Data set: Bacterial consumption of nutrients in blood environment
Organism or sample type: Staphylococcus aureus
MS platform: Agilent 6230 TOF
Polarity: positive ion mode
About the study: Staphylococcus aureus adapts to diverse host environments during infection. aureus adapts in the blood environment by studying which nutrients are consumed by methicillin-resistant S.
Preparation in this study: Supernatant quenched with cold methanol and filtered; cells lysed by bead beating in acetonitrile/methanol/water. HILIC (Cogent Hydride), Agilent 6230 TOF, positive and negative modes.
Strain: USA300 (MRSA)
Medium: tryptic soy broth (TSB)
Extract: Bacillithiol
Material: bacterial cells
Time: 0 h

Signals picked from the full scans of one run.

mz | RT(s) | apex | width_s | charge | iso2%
109.523 | 735 | 3.8e4 | 8 | - | -
94.045 | 736 | 2.6e5 | 22 | - | -
103.054 | 736 | 1.9e5 | 19 | 1 | -
112.060 | 736 | 1.9e5 | 19 | - | -
73.532 | 736 | 1.3e5 | 17 | - | -
84.036 | 736 | 1.3e5 | 22 | - | -
103.552 | 736 | 1.2e5 | 19 | - | -
82.540 | 736 | 1.1e5 | 18 | - | -
91.546 | 736 | 1.1e5 | 21 | - | -
315.305 | 736 | 7.1e4 | 12 | 1 | -
94.546 | 736 | 6.2e4 | 20 | - | -
67.022 | 736 | 6.1e4 | 19 | - | -
144.983 | 736 | 3.9e4 | 192 | - | -
231.109 | 737 | 1.0e5 | 13 | - | -
241.033 | 737 | 4.4e4 | 8 | - | -
95.045 | 737 | 4.4e4 | 17 | - | -
75.013 | 737 | 4.3e4 | 20 | - | -
185.068 | 738 | 4.1e5 | 30 | - | -
243.104 | 738 | 2.4e5 | 32 | - | -
226.093 | 738 | 1.9e5 | 30 | - | -
168.052 | 738 | 1.6e5 | 28 | - | -
214.094 | 738 | 8.3e4 | 29 | - | -
187.074 | 738 | 8.0e4 | 29 | - | -
228.105 | 738 | 7.8e4 | 5 | - | -
151.036 | 738 | 3.7e4 | 17 | - | -
127.028 | 739 | 1.5e5 | 29 | - | -
245.119 | 739 | 1.1e5 | 14 | - | -
112.018 | 739 | 4.7e4 | 12 | - | -
299.049 | 739 | 4.0e4 | 10 | - | -
226.015 | 740 | 5.1e4 | 12 | - | -
91.509 | 740 | 4.2e4 | 28 | - | -
164.036 | 740 | 3.8e4 | 27 | - | -
184.549 | 741 | 7.7e4 | 25 | 1 | -
176.041 | 741 | 6.3e4 | 26 | - | -
193.058 | 741 | 5.5e4 | 27 | 1 | -
315.028 | 742 | 1.0e5 | 26 | - | -
135.014 | 742 | 5.5e4 | 26 | - | -
298.013 | 742 | 5.0e4 | 25 | - | -
94.570 | 744 | 4.2e4 | 5 | - | -
61.011 | 745 | 7.1e4 | 11 | - | -
244.094 | 746 | 1.5e5 | 30 | - | -
202.049 | 746 | 1.1e5 | 32 | - | -
208.043 | 746 | 1.0e5 | 27 | - | -
122.548 | 746 | 9.0e4 | 48 | - | -
192.539 | 747 | 1.1e5 | 24 | - | -
172.027 | 747 | 6.6e4 | 25 | 2 | -
227.086 | 747 | 5.5e4 | 17 | - | -
116.053 | 747 | 3.8e4 | 31 | - | -
184.031 | 748 | 4.7e5 | 31 | - | -
213.056 | 748 | 9.0e4 | 28 | - | -
167.015 | 748 | 8.5e4 | 31 | - | -
203.059 | 748 | 4.7e4 | 36 | - | -
221.560 | 748 | 4.4e4 | 24 | - | -
201.047 | 749 | 1.2e6 | 32 | - | -
242.074 | 749 | 1.1e6 | 32 | - | -
143.003 | 749 | 8.5e5 | 31 | 1 | -
225.058 | 749 | 4.8e5 | 32 | - | -
84.960 | 749 | 2.3e5 | 31 | - | -
230.074 | 749 | 1.5e5 | 31 | - | -
331.006 | 749 | 1.4e5 | 26 | - | -
313.990 | 749 | 8.1e4 | 26 | - | -
151.070 | 749 | 4.3e4 | 16 | - | -
217.045 | 749 | 4.3e4 | 32 | - | -
163.518 | 749 | 4.0e4 | 26 | - | -
115.042 | 749 | 4.0e4 | 47 | - | -
149.073 | 749 | 3.7e4 | 32 | - | -
125.986 | 750 | 8.9e4 | 31 | - | -
272.964 | 750 | 6.7e4 | 24 | - | -
265.181 | 752 | 5.6e4 | 11 | 1 | -
151.066 | 753 | 4.3e4 | 4 | - | -
189.137 | 763 | 5.5e4 | 5 | - | -
161.130 | 764 | 2.4e6 | 5 | 1 | -
144.103 | 764 | 1.3e5 | 5 | - | -
202.158 | 767 | 8.5e5 | 5 | 1 | 1
252.983 | 771 | 6.6e4 | 32 | - | -
170.167 | 772 | 1.8e5 | 14 | - | -
208.183 | 773 | 8.3e4 | 6 | - | -
292.013 | 773 | 6.6e4 | 31 | - | -
352.051 | 773 | 4.8e4 | 34 | - | -
174.161 | 773 | 3.8e4 | 10 | - | -
311.025 | 774 | 1.1e5 | 34 | 1 | -
309.028 | 774 | 9.9e4 | 31 | - | -
294.009 | 774 | 6.8e4 | 32 | - | -
250.986 | 774 | 6.0e4 | 31 | - | -
167.068 | 774 | 5.9e4 | 124 | - | -
103.122 | 775 | 1.9e5 | 11 | - | -
208.059 | 775 | 6.7e4 | 13 | - | -
144.150 | 775 | 6.5e4 | 10 | - | -
369.066 | 775 | 4.2e4 | 32 | - | -
188.178 | 776 | 7.4e5 | 10 | 1 | -
357.220 | 776 | 3.9e4 | 22 | - | -
207.066 | 780 | 5.1e5 | 117 | - | -
217.157 | 780 | 4.6e5 | 12 | 1 | -
229.205 | 782 | 1.0e5 | 12 | - | -
300.203 | 782 | 6.7e4 | 12 | 1 | -
149.020 | 783 | 1.6e5 | 163 | - | -
141.108 | 783 | 7.2e4 | 16 | - | -
158.005 | 783 | 5.3e4 | 75 | - | -
221.067 | 783 | 4.2e4 | 81 | - | -
117.134 | 784 | 1.3e6 | 7 | 1 | -
